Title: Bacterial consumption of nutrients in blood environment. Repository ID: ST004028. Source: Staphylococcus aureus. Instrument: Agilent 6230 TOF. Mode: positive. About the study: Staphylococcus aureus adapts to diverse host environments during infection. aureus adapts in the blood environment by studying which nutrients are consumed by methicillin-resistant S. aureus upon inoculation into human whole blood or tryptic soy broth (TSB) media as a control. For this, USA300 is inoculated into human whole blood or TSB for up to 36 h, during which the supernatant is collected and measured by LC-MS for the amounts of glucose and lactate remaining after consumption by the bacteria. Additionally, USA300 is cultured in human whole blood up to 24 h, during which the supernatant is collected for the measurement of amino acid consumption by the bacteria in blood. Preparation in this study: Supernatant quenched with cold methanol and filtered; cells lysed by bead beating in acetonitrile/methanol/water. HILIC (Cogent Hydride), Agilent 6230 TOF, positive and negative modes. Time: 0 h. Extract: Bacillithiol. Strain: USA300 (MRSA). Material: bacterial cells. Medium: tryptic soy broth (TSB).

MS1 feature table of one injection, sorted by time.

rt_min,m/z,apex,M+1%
11.75,280.177,7.8e3,-
11.76,253.128,9.0e3,-
11.78,163.003,7.6e3,-
11.80,127.073,1.1e4,-
11.81,266.167,9.6e3,-
11.81,520.341,8.1e3,-
11.81,327.148,7.8e3,-
11.83,130.094,1.5e4,-
11.83,277.168,1.3e4,-
11.83,198.158,8.3e3,-
11.85,57.070,9.0e3,-
11.85,71.060,8.9e3,-
11.85,231.138,7.1e3,-
11.86,136.112,1.3e4,-
11.88,128.103,8.5e3,-
11.88,287.093,7.3e3,-
11.90,230.157,3.0e4,-
11.90,484.325,1.7e4,-
11.90,142.126,1.6e4,-
11.90,422.300,8.5e3,-
11.91,473.346,1.6e4,44
11.91,293.177,1.3e4,-
11.91,381.210,9.2e3,-
11.91,336.320,8.2e3,-
11.91,484.838,8.2e3,-
11.91,297.143,7.5e3,-
11.93,270.113,7.4e3,-
11.93,55.029,7.4e3,-
11.95,241.029,1.5e4,-
11.95,309.166,1.3e4,-
11.96,116.070,2.1e4,-
11.96,352.243,7.3e3,-
11.98,191.080,2.0e4,-
11.98,318.104,1.7e4,-
11.98,297.134,1.7e4,-
11.98,365.187,1.3e4,-
11.98,399.249,9.2e3,-
11.98,219.087,9.1e3,-
11.98,238.137,7.8e3,-
12.00,311.156,1.4e4,-
12.00,185.118,8.8e3,-
12.00,271.129,7.2e3,-
12.01,269.108,3.6e4,-
12.01,322.192,1.7e4,-
12.01,142.122,1.1e4,-
12.01,266.170,8.3e3,-
12.03,355.283,2.2e4,26
12.03,55.053,1.1e4,-
12.03,251.184,9.4e3,-
12.03,323.182,9.2e3,-
12.03,183.093,9.1e3,-
12.03,351.189,8.5e3,-
12.03,520.343,7.8e3,-
12.03,413.324,7.4e3,-
12.03,377.185,7.3e3,-
12.05,114.092,2.0e4,-
12.05,231.127,8.8e3,-
12.05,189.063,8.5e3,-
12.06,406.333,2.3e4,29
12.06,128.067,1.8e4,-
12.06,408.316,1.3e4,-
12.06,467.348,9.2e3,-
12.06,151.083,8.1e3,-
12.06,445.359,7.4e3,-
12.08,343.336,2.3e4,28
12.08,251.130,1.0e4,-
12.08,263.171,8.3e3,-
12.08,369.232,7.7e3,-
12.08,421.238,7.4e3,-
12.10,196.110,1.7e4,-
12.10,99.046,1.6e4,-
12.10,235.144,1.1e4,-
12.10,251.182,9.0e3,-
12.10,198.159,8.8e3,-
12.11,295.209,1.6e4,-
12.11,384.360,1.1e4,-
12.11,341.260,7.8e3,-
12.13,278.215,3.4e4,-
12.13,322.192,1.6e4,-
12.13,135.106,1.6e4,-
12.13,182.134,1.3e4,-
12.13,279.156,1.0e4,-
12.13,279.215,8.7e3,-
12.13,53.005,8.6e3,-
12.13,490.225,8.1e3,-
12.13,161.129,8.0e3,-
12.13,507.223,7.7e3,-
12.13,352.247,7.1e3,-
12.15,295.155,2.2e4,-
12.15,239.119,1.3e4,-
12.15,305.222,1.2e4,-
12.16,210.123,3.6e4,-
12.16,183.085,1.2e4,-
12.16,200.178,9.4e3,-
12.16,265.113,9.2e3,-
12.16,171.102,9.2e3,-
12.16,472.112,8.7e3,-
12.16,182.064,8.3e3,-
12.16,351.186,7.0e3,-
12.18,142.130,2.5e4,-
